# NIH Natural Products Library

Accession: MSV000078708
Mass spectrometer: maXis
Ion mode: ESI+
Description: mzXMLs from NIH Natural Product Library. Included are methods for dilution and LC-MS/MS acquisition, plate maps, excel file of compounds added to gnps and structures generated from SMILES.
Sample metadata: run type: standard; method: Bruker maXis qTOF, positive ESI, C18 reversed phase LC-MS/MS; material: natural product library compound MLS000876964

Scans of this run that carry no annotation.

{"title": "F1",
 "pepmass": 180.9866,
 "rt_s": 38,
 "ions": [[97.9705,330],[101.0051,999],[114.9865,477],[120.0632,321],[121.0816,367],[167.9579,330]]}

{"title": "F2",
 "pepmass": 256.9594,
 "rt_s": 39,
 "ions": [[101.9380,308],[133.1001,220],[134.9548,999],[134.9874,258],[151.9438,189],[152.9759,314],[153.0005,101],[159.9487,308],[162.9429,339],[178.9393,195],[179.9577,201],[180.9282,245],[216.0594,270]]}

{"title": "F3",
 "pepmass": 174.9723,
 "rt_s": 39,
 "ions": [[97.9921,335],[106.9948,400],[115.9703,148],[116.0034,999],[138.9551,374],[160.1124,342]]}

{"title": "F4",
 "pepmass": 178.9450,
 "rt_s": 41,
 "ions": [[94.9582,350],[101.0026,762],[108.0002,999],[108.9989,556],[126.0123,474],[140.9506,556]]}

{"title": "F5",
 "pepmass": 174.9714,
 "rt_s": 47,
 "ions": [[107.0022,999],[116.0080,648],[116.0239,330],[116.0904,244],[116.9389,383],[117.0078,574],[138.9470,436],[139.9600,340],[156.9654,468]]}

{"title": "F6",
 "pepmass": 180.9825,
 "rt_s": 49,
 "ions": [[101.0032,999],[102.0042,333],[113.9656,444],[116.9130,296],[116.9302,287],[124.0383,398],[128.9379,333],[134.9478,583],[159.0060,444],[168.9108,278],[170.8824,46]]}

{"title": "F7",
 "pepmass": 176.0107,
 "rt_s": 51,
 "ions": [[101.0050,999],[116.0023,611],[134.9201,300],[146.0068,566],[148.0073,289]]}

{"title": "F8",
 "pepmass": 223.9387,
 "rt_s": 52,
 "ions": [[102.9270,423],[104.9602,500],[114.9566,471],[118.9230,471],[120.9501,999],[154.9497,480],[156.9797,298],[188.8379,173],[203.8758,461]]}

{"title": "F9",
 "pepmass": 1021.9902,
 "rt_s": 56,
 "ions": [[304.2389,414],[320.2571,202],[427.8318,272],[581.9224,293],[838.8651,444],[888.4711,242],[943.9656,999],[944.0142,353],[944.9919,444],[945.5144,81]]}

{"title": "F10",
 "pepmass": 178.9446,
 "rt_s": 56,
 "ions": [[101.0116,835],[103.0057,432],[116.0088,581],[118.9469,701],[133.9832,999],[139.9834,343]]}

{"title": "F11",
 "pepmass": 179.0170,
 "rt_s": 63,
 "ions": [[101.0033,999],[124.0427,203],[134.9409,72]]}

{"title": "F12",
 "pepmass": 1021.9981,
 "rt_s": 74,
 "ions": [[100.9976,472],[366.0364,384],[613.8090,417],[670.2618,340],[680.0051,395],[737.0221,516],[774.7311,483],[808.8179,274],[814.5107,351],[942.7069,241],[943.9684,999],[944.0191,549],[945.0062,285],[973.5331,351]]}

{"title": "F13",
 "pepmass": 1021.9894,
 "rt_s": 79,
 "ions": [[101.0114,482],[288.0903,327],[577.6610,310],[642.9878,310],[662.6874,301],[678.6394,276],[714.6356,344],[729.8794,284],[801.5486,267],[834.0860,310],[857.5684,344],[943.9899,999],[944.9887,465],[945.9504,465]]}

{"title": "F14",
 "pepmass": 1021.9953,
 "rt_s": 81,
 "ions": [[101.0015,999],[128.9333,268],[317.1939,285],[411.9430,339],[442.3023,294],[487.3485,277],[662.6008,419],[709.1664,642],[722.9012,357],[796.6769,464],[820.3314,375],[881.6551,285],[943.9800,785],[943.9910,606]]}

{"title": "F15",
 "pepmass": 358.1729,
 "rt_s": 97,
 "ions": [[122.0932,445],[122.1174,54],[185.0852,358],[198.0874,456],[198.1057,999],[212.1540,271],[216.1002,500],[227.1152,456],[239.1112,206],[241.0880,565],[259.1470,532],[314.8875,348],[319.0367,293],[331.1723,326]]}

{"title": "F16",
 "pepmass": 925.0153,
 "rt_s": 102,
 "ions": [[229.9270,87],[247.9387,62],[301.9275,62],[433.9453,102],[544.3372,55],[563.9643,82],[565.9708,87],[677.9848,80],[679.0001,70],[789.9873,156],[790.9978,122],[922.0107,999],[923.0081,375],[925.0190,67]]}

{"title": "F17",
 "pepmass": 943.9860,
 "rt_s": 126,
 "ions": [[113.1116,392],[303.9159,274],[318.9262,450],[383.1343,215],[399.3408,382],[508.7924,313],[567.8781,294],[606.7388,235],[624.5606,245],[686.6743,225],[776.7210,235],[820.6567,245],[921.6580,225],[943.9877,999]]}

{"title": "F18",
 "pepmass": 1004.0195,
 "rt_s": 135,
 "ions": [[132.9851,347],[191.0650,368],[444.9308,252],[460.4756,189],[562.7295,105],[616.9191,347],[707.5986,515],[791.0134,221],[801.8141,442],[838.8124,242],[926.9461,53],[943.9910,999],[945.0325,452]]}

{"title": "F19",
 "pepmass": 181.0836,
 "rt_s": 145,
 "ions": [[97.9661,999],[100.9375,237],[101.9565,445]]}

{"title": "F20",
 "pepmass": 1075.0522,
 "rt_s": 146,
 "ions": [[152.9880,382],[154.0937,999],[217.0842,284],[413.2409,382],[702.3726,78],[708.2025,274],[708.3667,147],[768.7542,313],[792.0720,127],[793.8317,245],[811.6448,460],[841.7435,313],[922.0266,401],[943.9706,304]]}

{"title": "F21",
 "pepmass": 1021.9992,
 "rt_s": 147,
 "ions": [[113.8431,54],[214.9489,434],[463.6679,456],[580.7369,510],[595.8072,261],[761.7896,358],[825.6419,445],[873.6311,217],[888.6369,337],[943.9719,999],[944.9941,250]]}

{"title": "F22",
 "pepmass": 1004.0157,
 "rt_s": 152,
 "ions": [[481.9858,215],[599.1834,311],[643.7964,333],[684.9440,258],[705.1287,365],[724.7437,526],[786.1570,462],[810.9646,311],[857.6861,301],[932.4689,398],[943.9898,999],[944.0317,741],[945.0364,376],[945.2691,247]]}

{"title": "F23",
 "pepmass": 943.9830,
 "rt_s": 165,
 "ions": [[132.9899,382],[400.4478,41],[650.7240,260],[666.6966,154],[699.6860,252],[735.6620,203],[777.6598,171],[796.5604,97],[830.7003,73],[932.1297,187],[943.9896,999]]}

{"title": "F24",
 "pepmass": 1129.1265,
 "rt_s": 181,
 "ions": [[165.0902,158],[172.0474,68],[176.0859,87],[179.1069,102],[188.8980,109],[191.1077,219],[197.8256,77],[208.1354,999],[209.1371,158],[210.1353,77],[582.7486,98],[728.7145,100],[944.0035,121],[970.8654,77]]}

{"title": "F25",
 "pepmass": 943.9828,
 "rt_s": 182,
 "ions": [[107.9706,430],[245.9796,301],[323.1450,451],[324.2514,172],[339.1228,559],[425.0040,344],[439.1023,140],[516.7562,193],[540.8697,236],[607.7396,311],[615.8276,301],[659.7713,279],[746.8889,473],[943.9758,999]]}

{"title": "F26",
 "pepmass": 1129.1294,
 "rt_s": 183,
 "ions": [[162.0521,298],[165.0965,290],[191.1062,346],[191.2027,250],[208.1311,999],[209.0925,306],[209.1455,419],[402.4692,475],[402.9205,210],[610.6280,306],[744.6550,250],[753.8290,234],[766.6810,226],[827.2784,290]]}

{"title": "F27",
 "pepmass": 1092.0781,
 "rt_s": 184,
 "ions": [[171.0671,348],[171.0968,999],[229.1290,264],[345.9963,168],[576.7533,270],[584.8160,241],[620.6078,275],[637.9669,174],[656.9421,230],[680.8093,129],[796.1439,157],[903.0346,140],[955.7248,157],[1029.9048,129]]}

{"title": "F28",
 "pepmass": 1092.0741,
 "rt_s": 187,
 "ions": [[153.0669,246],[171.0989,999],[259.1558,167],[335.1215,223],[523.9523,151],[626.0542,240],[644.0897,162],[710.1483,223],[711.7350,151],[782.9242,240],[792.3191,234],[830.6539,167],[868.7090,151],[972.5964,234]]}

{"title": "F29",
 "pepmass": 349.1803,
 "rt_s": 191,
 "ions": [[131.1737,114],[140.0730,180],[145.9780,110],[187.0807,116],[188.1124,140],[198.0897,574],[213.1004,336],[216.1061,150],[228.1015,152],[244.1247,178],[259.1466,999],[260.1490,238],[276.2300,112],[332.1623,120]]}

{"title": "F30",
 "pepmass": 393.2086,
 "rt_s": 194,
 "ions": [[118.9512,153],[166.8787,162],[220.9459,153],[262.9988,119],[277.1636,174],[298.7787,136],[304.0065,162],[326.8588,208],[329.1910,115],[346.9599,242],[364.7851,162],[376.2125,153],[391.1902,119],[393.2131,999]]}

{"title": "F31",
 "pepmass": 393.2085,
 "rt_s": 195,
 "ions": [[131.0482,627],[149.0318,862],[161.0528,666],[216.0327,725],[252.2969,823],[270.1964,490],[271.8740,647],[272.9284,882],[281.0435,999],[285.6904,294],[308.8733,725],[311.1616,588]]}

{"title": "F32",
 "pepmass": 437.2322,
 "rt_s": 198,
 "ions": [[109.9630,764],[158.9381,862],[159.0059,803],[198.0943,881],[216.0971,666],[284.9676,959],[331.1616,607],[352.0981,685],[352.9837,470],[353.1370,626],[363.2847,999],[430.8543,666],[432.1111,333],[434.6634,509]]}

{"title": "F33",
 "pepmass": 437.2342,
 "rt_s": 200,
 "ions": [[222.0119,215],[227.1059,245],[234.1543,306],[259.1418,264],[259.3029,116],[290.7995,129],[302.8620,196],[311.2775,435],[343.0888,221],[371.0033,215],[383.1655,202],[387.2788,215],[419.2586,215],[437.2402,999]]}

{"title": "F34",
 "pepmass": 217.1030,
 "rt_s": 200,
 "ions": [[98.9063,131],[159.0435,999]]}

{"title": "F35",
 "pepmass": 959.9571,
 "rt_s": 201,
 "ions": [[241.1404,552],[259.1457,479],[260.1402,343],[301.1155,323],[331.1624,437],[345.0974,333],[353.1505,999],[444.1295,448],[464.8767,364],[511.1072,437],[629.3598,364],[747.1016,416],[803.0211,343],[958.0397,323]]}

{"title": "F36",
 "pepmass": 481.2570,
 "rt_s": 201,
 "ions": [[130.1589,218],[226.1143,218],[228.1089,218],[240.9179,262],[259.1400,195],[316.8504,329],[331.8176,257],[350.9861,212],[357.7562,184],[403.1323,190],[409.3500,251],[462.8621,195],[479.2458,190],[481.2594,999]]}

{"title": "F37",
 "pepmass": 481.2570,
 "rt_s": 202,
 "ions": [[165.0277,279],[192.9270,260],[234.1152,221],[248.1167,201],[259.1441,409],[273.3204,279],[321.0488,208],[359.1812,311],[362.0537,182],[415.1049,182],[433.1138,266],[463.1884,246],[465.1651,279],[481.2641,999]]}

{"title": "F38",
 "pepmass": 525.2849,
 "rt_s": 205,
 "ions": [[133.0885,176],[149.8118,187],[299.9632,160],[324.8216,164],[331.1654,168],[337.0186,215],[357.3386,211],[363.8846,148],[376.8263,176],[426.7867,168],[428.8656,183],[472.3692,152],[511.9536,164],[525.2842,999]]}

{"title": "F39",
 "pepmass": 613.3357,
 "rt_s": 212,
 "ions": [[245.8393,362],[258.8738,323],[280.8302,294],[386.8288,304],[429.1377,284],[452.1686,333],[457.7595,421],[481.7196,255],[500.8777,411],[503.0894,69],[609.5172,392],[613.3378,999]]}

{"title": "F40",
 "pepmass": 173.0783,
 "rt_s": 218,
 "ions": [[102.9814,764],[116.9345,979],[118.9316,823],[156.9681,999]]}

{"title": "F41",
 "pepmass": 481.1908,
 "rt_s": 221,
 "ions": [[132.9898,322],[134.0546,300],[193.0428,500],[215.9100,455],[219.1183,766],[304.9821,477],[343.3987,555],[395.1573,966],[396.1668,377],[399.1740,400],[399.8065,366],[399.8980,289],[463.1893,999],[464.1875,588]]}

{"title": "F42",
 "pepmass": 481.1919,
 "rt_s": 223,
 "ions": [[107.9664,238],[122.0337,262],[132.9828,274],[147.0885,202],[181.0537,244],[228.0517,238],[267.1135,232],[267.9143,226],[297.0847,291],[378.2452,220],[391.2487,262],[392.3675,268],[463.1852,999],[479.2839,226]]}

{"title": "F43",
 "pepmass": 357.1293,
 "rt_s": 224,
 "ions": [[129.0735,382],[131.0482,460],[137.0631,487],[145.0632,304],[211.0942,599],[231.9909,356],[236.0892,304],[238.0995,565],[257.1281,999],[258.1378,478],[259.1472,434],[261.0044,400],[300.1355,313],[311.1477,304]]}

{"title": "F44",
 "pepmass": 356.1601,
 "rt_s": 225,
 "ions": [[106.0743,311],[138.9915,324],[147.0862,324],[155.0010,344],[157.0544,344],[174.1001,337],[202.0950,291],[211.0875,999],[226.1102,536],[242.1166,549],[257.1280,741],[259.1379,397],[266.8926,357],[297.2154,304]]}

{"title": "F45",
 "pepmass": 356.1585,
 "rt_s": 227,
 "ions": [[137.0611,318],[151.0860,286],[157.0668,356],[159.0585,344],[160.0566,318],[171.0774,299],[181.0564,350],[193.9285,312],[207.0823,299],[226.1123,763],[227.1174,331],[237.0962,312],[257.1305,999],[276.0146,312]]}

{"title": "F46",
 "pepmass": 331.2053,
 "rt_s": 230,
 "ions": [[103.0501,999],[108.9947,679],[164.9763,839],[184.2115,679],[189.0539,740],[191.0872,700],[199.0957,819],[202.0299,740],[227.0670,780],[258.0898,639],[263.0599,899],[297.9981,979]]}

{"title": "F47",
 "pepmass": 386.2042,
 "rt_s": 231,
 "ions": [[130.8911,320],[159.9435,295],[173.0827,263],[174.0870,288],[177.0591,250],[178.1174,320],[199.0957,314],[213.1058,500],[229.1080,250],[246.2170,282],[259.1458,999],[281.8451,275],[330.1087,314],[359.2127,327]]}

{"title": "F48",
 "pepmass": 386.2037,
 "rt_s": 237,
 "ions": [[122.0711,228],[137.0663,207],[159.0887,207],[177.2126,202],[178.1190,207],[188.0660,211],[191.1119,202],[198.0973,271],[199.1028,370],[205.1316,891],[210.0968,207],[213.1064,357],[227.1240,207],[259.1458,999]]}

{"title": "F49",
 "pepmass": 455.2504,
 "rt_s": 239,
 "ions": [[115.0503,331],[122.9875,370],[145.0607,396],[146.0703,519],[160.0813,311],[161.0856,337],[165.0810,337],[176.0787,324],[190.1062,324],[191.1068,999],[203.1068,506],[220.1377,928],[227.1148,370],[259.0369,311]]}

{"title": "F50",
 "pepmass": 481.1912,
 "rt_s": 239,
 "ions": [[152.9508,207],[207.8733,181],[337.2336,197],[395.1510,191],[398.1520,191],[438.0053,217],[448.1516,202],[449.1685,176],[462.9213,238],[463.1889,999],[464.1854,471],[465.1936,171],[478.2695,238],[479.1535,171]]}

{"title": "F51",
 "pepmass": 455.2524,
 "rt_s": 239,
 "ions": [[106.9286,457],[119.0052,514],[137.0644,476],[143.1158,495],[149.0549,457],[163.0909,476],[165.0962,457],[188.1134,476],[190.0906,485],[191.1081,875],[220.1339,999],[221.1436,495],[222.1570,447],[287.8572,447]]}

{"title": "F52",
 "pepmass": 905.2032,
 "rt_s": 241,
 "ions": [[211.0853,185],[267.7416,169],[357.9518,207],[374.0647,160],[418.3176,198],[463.1023,805],[464.1036,552],[465.1034,999],[465.3228,194],[466.1135,223],[500.9217,211],[617.0081,215],[735.9576,156],[736.2601,160]]}

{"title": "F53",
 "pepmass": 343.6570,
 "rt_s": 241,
 "ions": [[123.0648,434],[128.0708,999],[147.0836,471],[152.0465,415],[159.0699,556],[174.0989,622],[186.0963,556],[198.0944,481],[213.1027,415],[226.1201,415],[230.1121,424],[244.0963,462],[254.8830,434],[327.1867,519]]}

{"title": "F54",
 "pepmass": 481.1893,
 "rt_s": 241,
 "ions": [[145.0679,845],[160.9896,507],[187.0096,538],[196.1410,753],[277.0538,599],[278.1548,507],[280.1833,645],[318.8514,584],[379.1205,645],[394.1277,569],[395.1478,999],[419.1484,676],[448.1649,599],[463.1837,784]]}

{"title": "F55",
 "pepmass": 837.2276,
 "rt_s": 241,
 "ions": [[107.9685,217],[383.6564,177],[409.4584,181],[444.5194,186],[462.9517,190],[463.1034,999],[464.1058,548],[465.1070,725],[466.1024,385],[466.9772,199],[515.9914,181],[519.0385,186],[564.0758,230],[594.2242,186]]}

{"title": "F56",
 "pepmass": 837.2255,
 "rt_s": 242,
 "ions": [[156.9870,131],[229.0868,122],[259.0243,106],[294.9652,102],[295.3105,106],[345.9852,95],[435.2114,111],[462.7421,113],[463.1070,999],[464.1024,261],[465.1011,369],[466.1039,106],[466.1478,95],[693.4082,152]]}

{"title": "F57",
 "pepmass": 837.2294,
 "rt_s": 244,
 "ions": [[211.0842,107],[365.7700,99],[367.3514,99],[419.1161,88],[454.1725,88],[462.9092,92],[463.1019,999],[464.1114,299],[465.0356,80],[465.1066,434],[466.1071,241],[594.8652,79],[642.9786,92],[807.9863,79]]}

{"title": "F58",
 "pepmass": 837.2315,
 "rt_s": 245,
 "ions": [[211.0817,63],[463.1054,999],[464.1043,379],[465.1027,448],[466.1068,126]]}

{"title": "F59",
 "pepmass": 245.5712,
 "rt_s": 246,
 "ions": [[105.0356,495],[122.0385,486],[123.0384,458],[133.0621,476],[136.0855,458],[137.0605,990],[141.0214,523],[150.0715,551],[161.9986,467],[194.0285,495],[206.0318,999],[225.0472,476],[235.0293,532],[242.0717,514]]}

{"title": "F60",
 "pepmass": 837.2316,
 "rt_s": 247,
 "ions": [[463.1045,999],[464.1079,336],[465.1036,346],[466.1037,93]]}

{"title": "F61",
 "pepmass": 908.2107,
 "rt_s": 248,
 "ions": [[209.8322,67],[211.0862,64],[220.1297,57],[234.0293,64],[264.2424,60],[391.1816,65],[462.8659,68],[463.1016,889],[464.1062,358],[465.0995,999],[466.1059,468],[467.1002,150],[468.1539,336],[469.1651,70]]}

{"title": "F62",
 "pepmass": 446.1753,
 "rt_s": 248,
 "ions": [[134.0623,251],[146.0626,370],[147.0623,408],[148.0726,374],[165.0682,133],[173.0841,366],[189.1017,999],[190.1067,273],[211.0570,227],[225.0182,153],[226.0123,141],[239.0512,715],[443.1200,491],[444.1243,448]]}

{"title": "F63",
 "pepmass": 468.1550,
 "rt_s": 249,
 "ions": [[100.9295,280],[109.1005,392],[141.0756,318],[204.1455,345],[211.0885,467],[212.1001,430],[360.8759,345],[365.8268,401],[383.0718,448],[389.9701,439],[464.4983,430],[465.1068,999],[466.0986,616],[468.1490,373]]}

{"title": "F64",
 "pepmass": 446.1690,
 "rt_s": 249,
 "ions": [[134.0608,192],[146.0613,441],[147.0710,206],[148.0766,286],[159.0643,158],[173.0831,150],[189.1039,927],[190.1057,256],[191.1104,152],[211.0560,210],[225.0197,166],[239.0488,887],[443.1203,999],[444.1231,364]]}

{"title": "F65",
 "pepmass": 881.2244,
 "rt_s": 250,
 "ions": [[204.0943,168],[320.9230,172],[372.8723,179],[412.0237,172],[439.1476,201],[440.9721,165],[441.1208,999],[442.1292,278],[443.1105,399],[463.1054,553],[464.1036,263],[464.1147,311],[465.1134,209],[703.5645,187]]}

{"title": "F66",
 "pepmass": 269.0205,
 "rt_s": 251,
 "ions": [[139.0569,398],[148.0515,469],[149.0161,416],[181.0199,442],[187.0136,504],[187.0340,460],[196.9976,424],[205.0251,477],[210.0090,999],[212.0058,504],[218.0822,424],[222.0592,424],[224.0508,566],[263.0176,477]]}

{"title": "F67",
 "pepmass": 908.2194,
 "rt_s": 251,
 "ions": [[463.1048,744],[464.1077,531],[465.1013,999],[466.1072,367],[467.1081,102],[468.1610,80]]}

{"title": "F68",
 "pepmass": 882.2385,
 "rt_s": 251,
 "ions": [[189.1014,61],[441.1225,999],[442.1265,210],[443.1194,358],[444.1206,117],[463.1032,515],[464.1082,124],[465.1006,118],[466.0995,43]]}

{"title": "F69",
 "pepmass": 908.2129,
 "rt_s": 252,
 "ions": [[463.1044,842],[464.1085,429],[465.1038,999],[466.1056,317],[467.1073,71]]}

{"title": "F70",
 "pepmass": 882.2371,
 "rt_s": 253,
 "ions": [[441.1231,761],[442.1250,229],[443.1180,210],[443.9864,44],[444.1253,116],[463.1036,999],[464.1082,250],[465.1024,282],[466.1034,96]]}

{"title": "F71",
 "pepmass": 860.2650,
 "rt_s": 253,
 "ions": [[147.0702,71],[208.1379,109],[230.1141,80],[232.1252,122],[235.0180,161],[236.0118,65],[329.7683,58],[353.3163,60],[441.1240,999],[442.1320,438],[443.1187,484],[444.1287,153],[463.1006,108],[464.1054,75]]}

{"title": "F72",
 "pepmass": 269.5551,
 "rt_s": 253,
 "ions": [[115.0545,212],[129.0417,216],[131.0504,241],[144.0627,352],[152.0022,255],[160.0877,334],[175.0391,305],[182.0132,230],[186.0418,201],[187.0041,262],[191.0979,255],[206.0384,208],[209.0514,201],[211.0159,999]]}

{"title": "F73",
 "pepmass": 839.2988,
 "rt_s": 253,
 "ions": [[100.9635,69],[148.0967,57],[191.1056,235],[208.1344,999],[209.1334,237],[209.1695,59],[210.1462,58],[213.0335,502],[214.0379,60],[215.0303,57],[442.1305,60],[463.1046,103],[464.1211,64],[465.0874,83]]}

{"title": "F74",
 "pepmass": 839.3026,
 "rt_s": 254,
 "ions": [[128.1504,57],[160.0922,61],[179.0828,58],[185.0322,88],[185.0552,66],[191.1093,249],[192.1075,55],[195.9934,66],[208.1341,999],[209.1387,249],[213.0350,534],[463.1101,152],[464.1198,86],[678.1375,60]]}

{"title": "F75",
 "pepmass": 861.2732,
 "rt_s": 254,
 "ions": [[185.0309,182],[191.1143,126],[208.1336,170],[211.0883,145],[235.0162,895],[237.0187,126],[253.0325,129],[296.2004,148],[399.2773,179],[441.1208,999],[442.1370,939],[443.1186,352],[444.1290,179],[463.1074,170]]}

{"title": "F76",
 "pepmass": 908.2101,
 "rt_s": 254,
 "ions": [[211.0797,188],[385.4715,182],[424.1469,182],[433.1088,168],[463.1038,754],[463.1872,320],[464.1083,508],[464.1936,205],[465.0999,999],[465.2015,212],[466.1068,885],[467.1043,215],[476.1182,168],[513.0392,192]]}

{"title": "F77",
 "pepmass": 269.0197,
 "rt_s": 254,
 "ions": [[98.0629,583],[131.0518,642],[167.0390,401],[176.0435,416],[176.0802,460],[182.0110,744],[182.0181,999],[184.0102,766],[210.0104,766],[211.0153,700],[213.0112,839],[217.0373,408],[226.0155,445],[269.0218,605]]}

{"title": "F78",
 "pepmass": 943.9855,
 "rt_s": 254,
 "ions": [[304.0930,290],[463.0909,398],[464.1204,999],[465.1099,560],[465.1426,263],[486.1107,263],[524.1115,263],[527.1367,263],[614.1148,270],[625.9890,338],[687.9893,250],[804.5897,243],[902.2154,270],[933.4841,243]]}

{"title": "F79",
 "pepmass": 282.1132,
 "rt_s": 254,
 "ions": [[133.0678,505],[135.9833,666],[149.0648,494],[160.0884,591],[161.0518,494],[161.0730,569],[166.0953,580],[176.1069,494],[190.1034,505],[191.1064,999],[198.7616,526],[201.1369,505],[208.1377,580],[221.0213,483]]}

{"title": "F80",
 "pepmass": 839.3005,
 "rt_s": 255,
 "ions": [[185.0399,41],[191.1069,191],[208.0959,50],[208.1341,999],[209.1350,169],[213.0342,581],[214.0364,64]]}

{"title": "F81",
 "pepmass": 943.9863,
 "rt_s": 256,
 "ions": [[208.1404,228],[296.0121,212],[326.0808,201],[442.1414,407],[443.1653,206],[464.1265,999],[465.1260,271],[598.0731,261],[639.1035,250],[696.1151,277],[761.1909,239],[778.0917,217],[802.0005,277],[811.1913,233]]}

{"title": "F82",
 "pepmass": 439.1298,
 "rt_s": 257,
 "ions": [[176.0833,205],[189.1022,245],[191.1082,424],[208.1343,263],[213.0384,165],[225.0970,178],[229.0919,170],[235.0177,999],[253.0853,559],[254.0901,225],[269.0841,261],[271.0991,504],[272.1025,297],[338.0724,421]]}

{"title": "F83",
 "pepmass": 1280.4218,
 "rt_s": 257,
 "ions": [[207.0536,78],[208.1297,86],[235.0153,589],[238.2622,83],[267.2859,88],[336.8357,92],[442.1414,999],[443.1486,318],[444.0118,114],[444.1451,154],[445.1459,147],[464.1200,145],[464.1858,81],[654.1487,92]]}

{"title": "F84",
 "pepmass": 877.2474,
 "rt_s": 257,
 "ions": [[191.1008,171],[208.1365,181],[213.0678,178],[320.0691,238],[338.0776,268],[339.0804,178],[442.1338,221],[458.1067,322],[463.1823,999],[465.1159,235],[476.1120,359],[477.1112,181],[670.1392,245],[877.2598,225]]}

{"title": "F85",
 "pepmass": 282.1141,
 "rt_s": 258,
 "ions": [[105.0743,653],[121.0608,446],[133.0679,476],[135.0493,453],[146.0756,507],[150.0661,860],[159.0762,661],[160.0864,815],[161.0589,622],[165.0900,999],[176.0805,546],[191.1089,899],[192.1126,715],[235.0838,423]]}

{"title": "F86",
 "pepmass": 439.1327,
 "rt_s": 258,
 "ions": [[126.0914,203],[129.8798,161],[146.0653,173],[189.1075,216],[213.0273,167],[225.0825,200],[229.0829,194],[230.0881,164],[253.0845,954],[271.0967,999],[281.0836,179],[299.0889,237],[338.0807,167],[387.4004,203]]}

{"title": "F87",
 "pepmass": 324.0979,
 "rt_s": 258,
 "ions": [[121.0661,537],[130.0704,274],[143.0709,268],[144.0581,280],[145.8265,337],[159.0831,308],[160.0922,565],[161.0933,394],[176.0821,999],[191.1140,291],[192.1203,280],[193.1091,274],[222.8699,331],[243.0790,280]]}

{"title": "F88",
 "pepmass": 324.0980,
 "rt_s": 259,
 "ions": [[96.9272,450],[139.8987,421],[145.0633,431],[146.0045,362],[146.0743,421],[159.0801,450],[160.0876,999],[176.0832,705],[179.1096,382],[182.0409,431],[182.9512,392],[191.1094,460],[198.0890,421],[236.8607,548]]}

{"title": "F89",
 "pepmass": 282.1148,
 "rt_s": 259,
 "ions": [[105.0683,555],[107.0441,422],[134.8301,422],[141.1823,444],[144.0893,389],[145.0705,466],[150.0668,377],[160.0867,433],[162.0852,377],[165.1017,411],[180.0298,433],[191.1104,999],[216.0447,755],[253.0882,511]]}

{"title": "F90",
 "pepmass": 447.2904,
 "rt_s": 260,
 "ions": [[160.0921,192],[187.0835,166],[245.8769,212],[248.1353,222],[251.0753,222],[263.1312,161],[301.3369,197],[321.1948,126],[322.0514,50],[324.9474,242],[445.2422,182],[445.2926,197],[447.2935,999]]}

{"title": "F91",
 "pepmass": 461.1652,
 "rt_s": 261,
 "ions": [[107.9707,398],[206.1013,446],[260.9049,359],[269.1703,349],[289.2406,456],[363.7632,330],[406.8414,378],[412.0971,359],[419.1694,271],[421.2542,271],[445.7168,320],[454.9833,446],[459.2897,291],[461.1603,999]]}
